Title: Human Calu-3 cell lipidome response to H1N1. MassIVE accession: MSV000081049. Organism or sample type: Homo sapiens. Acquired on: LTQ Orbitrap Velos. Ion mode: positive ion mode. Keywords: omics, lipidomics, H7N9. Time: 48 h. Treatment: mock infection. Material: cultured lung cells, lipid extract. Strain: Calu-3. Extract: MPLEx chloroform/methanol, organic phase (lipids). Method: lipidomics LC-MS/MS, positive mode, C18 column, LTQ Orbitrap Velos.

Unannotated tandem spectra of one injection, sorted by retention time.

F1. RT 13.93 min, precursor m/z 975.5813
(319.104, 12)|(320.108, 9)|(375.168, 91)|(376.171, 100)|(377.173, 34)|(431.228, 34)|(432.232, 43)|(433.235, 21)|(487.290, 5)|(488.294, 6)|(489.297, 4)

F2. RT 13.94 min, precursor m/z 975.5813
(319.094, 11)|(320.183, 7)|(375.196, 45)|(376.183, 51)|(377.170, 17)|(431.258, 32)|(432.260, 45)|(433.259, 19)|(487.328, 51)|(488.300, 100)|(489.304, 58)

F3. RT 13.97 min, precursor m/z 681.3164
(195.005, 100)|(450.369, 5)|(480.757, 5)|(607.167, 7)|(619.108, 4)|(662.619, 9)|(663.456, 15)|(672.601, 4)|(681.311, 29)

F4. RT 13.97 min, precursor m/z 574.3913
(319.105, 13)|(375.167, 100)|(431.228, 22)|(557.173, 4)|(558.159, 5)

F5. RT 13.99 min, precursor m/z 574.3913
(389.319, 5)|(431.383, 13)|(487.409, 100)|(488.485, 8)|(498.284, 5)|(516.379, 7)|(519.188, 5)|(530.247, 4)|(547.182, 35)|(556.516, 21)|(557.461, 32)

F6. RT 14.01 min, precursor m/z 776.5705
(352.243, 6)|(386.117, 5)|(392.450, 6)|(507.370, 9)|(510.356, 6)|(575.390, 4)|(591.643, 100)|(678.286, 12)|(687.725, 4)|(691.229, 10)|(692.208, 10)|(719.072, 12)|(733.318, 4)|(758.918, 28)|(759.734, 17)

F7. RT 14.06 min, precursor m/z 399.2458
(98.983, 71)|(101.059, 10)|(101.095, 36)|(111.043, 13)|(124.998, 27)|(129.053, 6)|(143.008, 59)|(199.070, 100)|(243.096, 5)

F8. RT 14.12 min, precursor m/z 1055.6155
(442.514, 3)|(531.197, 3)|(547.328, 50)|(562.934, 5)|(568.324, 3)|(592.906, 2)|(593.893, 2)|(656.204, 2)|(757.693, 4)|(899.390, 5)|(995.664, 13)|(999.770, 8)|(1005.656, 3)|(1033.582, 4)|(1037.690, 4)|(1039.598, 5)|(1055.603, 100)

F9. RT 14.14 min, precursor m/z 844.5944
(562.283, 4)|(659.621, 100)|(660.782, 4)|(746.798, 7)|(757.623, 5)|(826.324, 9)|(827.200, 4)

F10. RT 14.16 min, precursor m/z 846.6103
(549.184, 5)|(562.277, 17)|(564.317, 19)|(580.381, 4)|(605.516, 6)|(661.651, 100)|(712.367, 5)|(748.453, 6)|(759.840, 6)|(793.970, 7)|(801.928, 6)|(828.932, 16)

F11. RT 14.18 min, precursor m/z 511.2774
(365.283, 6)|(454.201, 33)|(455.328, 100)|(493.545, 4)

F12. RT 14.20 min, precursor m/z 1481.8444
(531.357, 10)|(532.439, 7)|(547.330, 10)|(794.854, 14)|(887.259, 7)|(939.675, 8)|(951.195, 9)|(995.594, 100)|(996.559, 65)|(1140.672, 11)|(1265.707, 8)|(1396.646, 11)|(1413.654, 16)|(1425.866, 15)|(1431.705, 17)|(1436.775, 11)|(1450.724, 8)|(1481.851, 31)

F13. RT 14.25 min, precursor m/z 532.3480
(319.105, 4)|(375.167, 100)|(431.228, 79)|(487.290, 28)|(532.346, 5)

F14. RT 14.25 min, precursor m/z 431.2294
(98.983, 11)|(263.043, 10)|(319.105, 58)|(375.167, 100)

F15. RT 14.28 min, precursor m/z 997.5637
(375.154, 8)|(431.220, 5)|(509.271, 64)|(510.274, 100)|(511.277, 61)|(959.501, 4)|(997.551, 5)

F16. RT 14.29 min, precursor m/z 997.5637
(509.296, 60)|(510.333, 100)|(511.359, 57)

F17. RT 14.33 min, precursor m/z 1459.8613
(490.278, 16)|(509.348, 23)|(601.725, 27)|(738.648, 16)|(773.153, 30)|(814.232, 17)|(951.473, 17)|(953.593, 31)|(974.965, 61)|(1041.553, 13)|(1176.408, 100)|(1282.562, 16)|(1331.421, 39)|(1376.663, 48)|(1400.311, 18)|(1416.851, 78)|(1425.006, 44)|(1432.420, 73)

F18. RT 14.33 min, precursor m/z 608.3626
(104.070, 10)|(122.080, 100)|(133.084, 15)|(149.139, 6)|(185.798, 7)|(189.006, 6)|(200.181, 6)|(309.273, 16)|(309.819, 6)|(354.720, 6)|(375.144, 9)|(431.214, 10)|(493.141, 12)|(549.206, 14)|(550.212, 40)|(566.235, 11)|(568.224, 15)|(591.224, 8)

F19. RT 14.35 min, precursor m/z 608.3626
(364.244, 9)|(395.265, 13)|(472.723, 15)|(493.288, 17)|(494.259, 11)|(497.231, 15)|(510.142, 10)|(515.129, 16)|(533.676, 23)|(548.127, 28)|(549.310, 100)|(550.240, 63)|(551.273, 58)|(552.225, 57)|(553.347, 62)|(567.278, 10)|(573.316, 16)|(590.470, 17)

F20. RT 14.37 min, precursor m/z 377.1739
(119.084, 4)|(263.043, 8)|(264.047, 30)|(265.049, 42)|(320.108, 34)|(321.111, 100)|(377.173, 61)

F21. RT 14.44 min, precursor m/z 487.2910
(319.105, 20)|(375.167, 100)|(431.228, 15)

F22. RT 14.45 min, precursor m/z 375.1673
(263.043, 48)|(319.105, 100)|(375.167, 57)

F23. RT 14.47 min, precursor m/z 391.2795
(113.108, 24)|(148.987, 90)|(167.051, 12)|(261.080, 32)|(266.303, 4)|(279.099, 100)|(335.103, 5)|(373.225, 20)

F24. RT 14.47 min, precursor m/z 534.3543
(195.000, 6)|(319.102, 7)|(320.107, 12)|(321.111, 12)|(375.167, 19)|(376.170, 77)|(377.172, 100)|(432.231, 17)|(433.234, 35)|(489.297, 6)

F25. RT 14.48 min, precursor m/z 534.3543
(432.277, 10)|(433.205, 17)|(488.356, 18)|(489.344, 100)

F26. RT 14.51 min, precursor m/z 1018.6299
(375.152, 5)|(413.950, 5)|(531.253, 100)|(532.256, 94)|(692.248, 5)

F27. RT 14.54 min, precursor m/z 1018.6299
(531.310, 80)|(532.358, 100)|(692.223, 16)|(933.313, 7)|(1000.538, 6)

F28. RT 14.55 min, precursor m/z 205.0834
(145.011, 10)|(148.896, 100)|(163.094, 10)|(164.093, 6)|(187.117, 13)|(201.064, 4)

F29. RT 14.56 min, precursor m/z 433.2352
(98.983, 100)|(208.950, 23)|(210.947, 32)|(320.915, 6)|(322.912, 5)|(377.173, 5)

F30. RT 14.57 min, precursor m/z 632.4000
(95.084, 10)|(121.099, 9)|(126.884, 6)|(128.105, 100)|(146.071, 5)|(146.075, 5)|(146.116, 69)|(151.086, 6)|(172.794, 6)|(264.333, 6)|(375.153, 8)|(531.242, 8)|(547.227, 19)|(561.214, 8)|(572.180, 11)|(617.399, 6)

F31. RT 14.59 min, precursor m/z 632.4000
(146.082, 22)|(166.175, 5)|(341.404, 19)|(504.348, 6)|(519.468, 8)|(532.423, 8)|(543.327, 12)|(547.316, 22)|(548.256, 6)|(549.209, 11)|(572.473, 28)|(573.306, 7)|(574.444, 6)|(576.374, 9)|(588.346, 7)|(614.426, 100)|(615.555, 50)|(623.626, 10)

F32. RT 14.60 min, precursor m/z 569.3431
(375.150, 9)|(457.155, 17)|(475.166, 24)|(510.273, 20)|(511.277, 100)|(513.218, 19)|(531.228, 18)

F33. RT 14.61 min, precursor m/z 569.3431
(393.201, 12)|(457.154, 5)|(477.360, 6)|(509.217, 10)|(510.344, 20)|(511.268, 100)|(511.919, 7)|(513.222, 60)|(534.325, 5)|(551.428, 10)|(552.350, 7)|(560.450, 37)

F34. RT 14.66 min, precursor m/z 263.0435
(81.081, 9)|(85.104, 6)|(118.026, 6)|(149.135, 8)|(151.042, 10)|(155.027, 9)|(161.194, 16)|(165.128, 19)|(167.161, 8)|(205.048, 7)|(217.045, 17)|(227.271, 8)|(244.270, 7)|(245.206, 100)|(246.093, 20)

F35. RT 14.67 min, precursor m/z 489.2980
(320.108, 14)|(321.111, 14)|(375.164, 10)|(376.171, 57)|(377.173, 100)|(432.233, 5)|(433.235, 18)

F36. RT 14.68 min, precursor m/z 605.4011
(93.069, 8)|(95.084, 100)|(97.100, 60)|(107.084, 10)|(109.100, 73)|(111.115, 37)|(118.085, 10)|(121.100, 43)|(123.115, 38)|(135.115, 40)|(137.131, 16)|(149.130, 21)|(247.238, 28)|(265.249, 62)|(267.264, 31)|(549.168, 8)|(562.230, 9)|(563.217, 22)

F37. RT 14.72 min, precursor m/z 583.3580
(437.350, 7)|(473.258, 17)|(487.362, 6)|(514.260, 4)|(516.337, 5)|(523.073, 6)|(525.282, 100)|(526.260, 10)|(527.154, 9)|(537.827, 4)|(548.427, 5)|(555.535, 4)|(565.326, 20)|(566.286, 15)|(572.110, 5)

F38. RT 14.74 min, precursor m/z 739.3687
(253.053, 14)|(545.449, 100)|(679.443, 6)|(681.442, 5)|(721.387, 13)

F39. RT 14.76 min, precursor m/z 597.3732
(273.160, 13)|(277.133, 10)|(367.252, 10)|(391.261, 12)|(408.103, 14)|(427.132, 10)|(477.229, 17)|(484.276, 11)|(499.098, 14)|(511.206, 31)|(512.084, 13)|(537.370, 14)|(540.140, 17)|(541.098, 100)|(552.788, 16)|(561.287, 11)|(567.206, 39)|(579.493, 40)

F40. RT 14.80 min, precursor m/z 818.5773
(531.358, 4)|(633.585, 100)|(731.691, 7)|(760.523, 6)|(763.466, 5)|(775.549, 6)|(786.527, 5)|(800.598, 11)|(801.258, 9)

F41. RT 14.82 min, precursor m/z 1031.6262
(335.234, 9)|(664.434, 7)|(730.391, 8)|(879.474, 8)|(892.863, 10)|(910.589, 8)|(946.269, 18)|(974.907, 44)|(975.575, 70)|(976.611, 23)|(979.579, 9)|(986.465, 15)|(995.397, 7)|(996.257, 10)|(1009.338, 20)|(1012.386, 7)|(1013.628, 100)|(1014.660, 41)

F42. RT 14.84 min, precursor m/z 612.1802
(149.043, 24)|(215.140, 16)|(221.081, 37)|(223.049, 54)|(223.078, 12)|(271.199, 18)|(279.110, 90)|(285.006, 25)|(287.004, 19)|(301.053, 14)|(335.173, 27)|(355.064, 77)|(356.065, 43)|(357.063, 100)|(402.979, 15)|(483.028, 15)|(539.089, 59)|(595.151, 28)

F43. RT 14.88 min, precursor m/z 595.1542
(215.130, 5)|(271.170, 11)|(279.151, 14)|(335.203, 40)|(388.998, 7)|(406.910, 5)|(449.408, 7)|(483.011, 18)|(509.173, 7)|(539.111, 100)|(540.200, 10)|(565.179, 34)|(566.264, 14)|(577.469, 6)|(578.377, 5)

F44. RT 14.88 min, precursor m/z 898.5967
(117.090, 5)|(121.063, 20)|(131.068, 13)|(133.084, 100)|(147.078, 20)|(149.094, 11)|(163.110, 4)|(165.088, 12)|(175.095, 7)|(177.110, 19)|(191.104, 5)|(193.120, 4)|(247.202, 69)|(273.218, 6)|(289.249, 4)|(291.228, 70)

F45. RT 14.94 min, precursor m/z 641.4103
(371.177, 10)|(379.043, 15)|(413.068, 11)|(481.320, 11)|(510.389, 17)|(511.558, 10)|(535.073, 15)|(543.115, 16)|(543.894, 16)|(545.416, 14)|(556.253, 41)|(580.560, 28)|(581.509, 44)|(585.287, 53)|(605.395, 32)|(609.293, 9)|(623.317, 100)|(624.273, 38)

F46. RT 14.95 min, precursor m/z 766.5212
(117.089, 4)|(121.063, 18)|(131.068, 11)|(133.084, 100)|(147.078, 16)|(149.094, 7)|(163.109, 5)|(165.088, 16)|(175.094, 6)|(177.109, 23)|(191.103, 5)|(193.119, 5)|(209.114, 5)|(247.202, 57)|(273.217, 9)|(291.228, 68)|(668.467, 5)

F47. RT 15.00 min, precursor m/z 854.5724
(117.090, 5)|(121.063, 17)|(131.068, 11)|(133.084, 100)|(147.078, 18)|(149.094, 10)|(165.088, 14)|(175.094, 5)|(177.110, 19)|(191.104, 6)|(209.114, 4)|(247.202, 59)|(273.217, 8)|(291.228, 69)

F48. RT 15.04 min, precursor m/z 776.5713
(588.711, 4)|(591.675, 100)|(678.581, 11)|(715.512, 5)|(758.438, 8)|(759.579, 21)

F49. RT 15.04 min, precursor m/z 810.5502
(95.084, 6)|(109.100, 6)|(117.089, 7)|(120.964, 35)|(121.063, 40)|(133.084, 100)|(135.079, 9)|(147.078, 28)|(149.094, 15)|(163.109, 12)|(165.089, 14)|(177.109, 9)|(177.123, 6)|(184.071, 7)|(207.995, 92)|(247.202, 97)|(291.227, 59)|(603.526, 12)

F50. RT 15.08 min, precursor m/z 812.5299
(207.874, 89)|(605.576, 94)|(627.622, 65)|(645.614, 13)|(714.629, 68)|(725.548, 94)|(726.372, 5)|(794.653, 11)|(795.560, 100)

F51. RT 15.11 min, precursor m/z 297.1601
(91.053, 100)|(129.068, 15)|(167.083, 12)|(181.099, 27)|(193.098, 42)|(205.098, 53)|(219.114, 41)|(297.160, 11)

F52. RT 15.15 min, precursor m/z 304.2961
(89.026, 5)|(91.128, 17)|(122.125, 4)|(137.037, 7)|(194.117, 5)|(213.230, 19)|(219.192, 19)|(227.943, 14)|(244.051, 6)|(256.285, 10)|(258.273, 13)|(260.065, 9)|(263.030, 20)|(276.135, 10)|(286.217, 80)|(287.224, 100)|(289.123, 11)|(292.017, 8)

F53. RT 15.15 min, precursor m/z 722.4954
(121.063, 41)|(131.068, 8)|(133.084, 100)|(135.079, 8)|(147.078, 28)|(149.094, 14)|(163.109, 13)|(165.089, 21)|(177.110, 12)|(184.071, 15)|(191.104, 5)|(193.119, 5)|(209.114, 5)|(247.202, 95)|(273.217, 4)|(291.228, 69)

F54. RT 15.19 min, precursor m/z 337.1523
(137.118, 10)|(165.048, 8)|(181.109, 5)|(207.171, 6)|(217.190, 6)|(223.120, 6)|(239.004, 6)|(259.153, 8)|(265.209, 7)|(277.157, 40)|(278.261, 6)|(279.256, 12)|(291.319, 14)|(301.189, 22)|(302.257, 7)|(305.244, 8)|(319.290, 100)|(320.205, 27)

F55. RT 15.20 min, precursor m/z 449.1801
(97.004, 7)|(117.008, 100)|(147.019, 47)|(149.034, 14)|(159.018, 5)|(165.029, 29)|(179.044, 13)|(197.054, 5)|(210.989, 5)|(213.004, 16)|(215.080, 6)|(243.015, 76)|(353.183, 6)|(361.091, 13)|(371.194, 5)|(387.143, 5)|(417.153, 15)|(449.177, 6)

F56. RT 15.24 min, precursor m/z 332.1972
(136.150, 34)|(206.216, 7)|(212.139, 13)|(219.034, 43)|(240.190, 6)|(241.218, 7)|(247.170, 7)|(248.159, 8)|(265.306, 5)|(269.216, 16)|(272.297, 6)|(273.200, 8)|(286.982, 24)|(288.171, 10)|(290.255, 100)|(297.239, 12)|(314.253, 89)|(315.214, 52)

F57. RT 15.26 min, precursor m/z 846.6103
(562.462, 8)|(564.375, 9)|(660.808, 5)|(661.673, 100)|(759.685, 11)|(811.585, 26)|(828.598, 6)|(829.752, 6)

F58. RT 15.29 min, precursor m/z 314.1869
(91.053, 61)|(92.056, 26)|(105.032, 100)|(106.035, 38)|(107.048, 10)|(111.043, 10)|(128.952, 9)|(133.062, 9)|(138.991, 15)|(193.098, 10)|(194.102, 10)|(209.093, 15)|(210.096, 34)|(212.903, 11)|(218.102, 9)|(219.825, 9)|(255.886, 28)|(274.965, 20)

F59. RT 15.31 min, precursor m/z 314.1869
(104.993, 4)|(106.077, 6)|(193.095, 7)|(194.150, 7)|(206.070, 6)|(208.077, 5)|(218.061, 6)|(219.107, 43)|(235.146, 5)|(236.177, 14)|(239.252, 7)|(264.208, 8)|(296.261, 40)|(297.191, 100)

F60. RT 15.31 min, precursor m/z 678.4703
(121.063, 18)|(131.068, 7)|(133.084, 100)|(147.078, 13)|(149.094, 7)|(163.109, 4)|(165.089, 21)|(175.094, 5)|(177.110, 22)|(184.070, 5)|(191.104, 6)|(209.114, 8)|(247.202, 47)|(273.217, 7)|(291.228, 75)|(335.254, 4)

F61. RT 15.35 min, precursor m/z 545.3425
(205.035, 30)|(225.197, 17)|(333.236, 18)|(391.220, 23)|(405.493, 14)|(407.478, 38)|(411.700, 16)|(413.049, 14)|(424.370, 19)|(438.958, 18)|(485.336, 65)|(486.326, 27)|(492.377, 14)|(493.715, 26)|(510.471, 14)|(527.499, 100)|(528.309, 18)|(528.963, 21)

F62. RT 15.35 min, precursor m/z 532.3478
(319.105, 4)|(375.167, 100)|(431.228, 89)|(487.290, 31)|(532.345, 6)

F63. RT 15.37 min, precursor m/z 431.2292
(98.983, 100)|(208.950, 33)|(210.947, 19)|(320.914, 6)|(375.167, 10)

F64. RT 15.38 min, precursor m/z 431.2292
(208.916, 9)|(318.971, 42)|(320.873, 82)|(375.149, 100)

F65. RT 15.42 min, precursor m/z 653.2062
(338.269, 7)|(466.700, 7)|(521.281, 7)|(533.337, 10)|(545.226, 10)|(554.094, 7)|(557.114, 7)|(568.147, 12)|(579.464, 9)|(583.284, 9)|(591.869, 8)|(597.209, 100)|(609.385, 8)|(617.271, 8)|(634.719, 12)|(635.449, 43)|(636.367, 51)|(644.439, 8)

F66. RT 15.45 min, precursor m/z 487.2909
(319.105, 19)|(375.167, 100)|(431.228, 15)

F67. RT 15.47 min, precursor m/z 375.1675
(263.043, 48)|(319.105, 100)|(375.167, 56)

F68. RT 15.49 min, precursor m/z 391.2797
(113.096, 22)|(148.955, 70)|(167.016, 20)|(195.105, 5)|(261.164, 20)|(269.210, 4)|(279.100, 100)|(373.280, 6)

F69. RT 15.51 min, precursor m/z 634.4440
(95.084, 6)|(119.048, 4)|(121.063, 48)|(131.069, 4)|(133.084, 100)|(135.078, 7)|(147.078, 26)|(149.094, 9)|(163.110, 8)|(165.089, 28)|(177.109, 12)|(209.114, 7)|(247.202, 90)|(273.217, 5)|(291.228, 69)

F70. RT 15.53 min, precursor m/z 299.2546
(91.053, 100)|(92.056, 97)|(93.060, 14)|(105.032, 25)|(129.068, 11)|(130.072, 14)|(168.087, 11)|(182.102, 23)|(183.105, 20)|(193.098, 11)|(194.102, 36)|(195.105, 29)|(206.102, 42)|(207.105, 53)|(220.117, 25)|(221.120, 40)|(253.191, 11)|(282.140, 16)

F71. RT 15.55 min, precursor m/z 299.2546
(182.052, 9)|(183.117, 11)|(199.109, 17)|(206.061, 7)|(207.033, 14)|(219.087, 12)|(220.054, 74)|(221.063, 100)|(253.228, 8)|(281.262, 14)|(282.265, 6)

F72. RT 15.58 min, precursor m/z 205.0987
(161.157, 15)|(162.053, 28)|(163.058, 72)|(164.078, 17)|(173.911, 5)|(187.119, 64)|(188.129, 15)|(199.987, 48)|(201.089, 36)|(202.033, 100)|(203.092, 13)

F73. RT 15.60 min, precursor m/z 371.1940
(101.057, 5)|(128.986, 9)|(147.081, 8)|(158.977, 41)|(165.082, 6)|(211.048, 7)|(215.018, 100)|(241.185, 16)|(259.192, 34)|(315.122, 11)|(328.996, 14)|(353.220, 11)|(355.025, 16)

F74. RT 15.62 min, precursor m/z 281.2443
(147.100, 6)|(205.259, 6)|(207.166, 9)|(252.096, 6)|(253.238, 10)|(263.197, 100)|(264.189, 4)
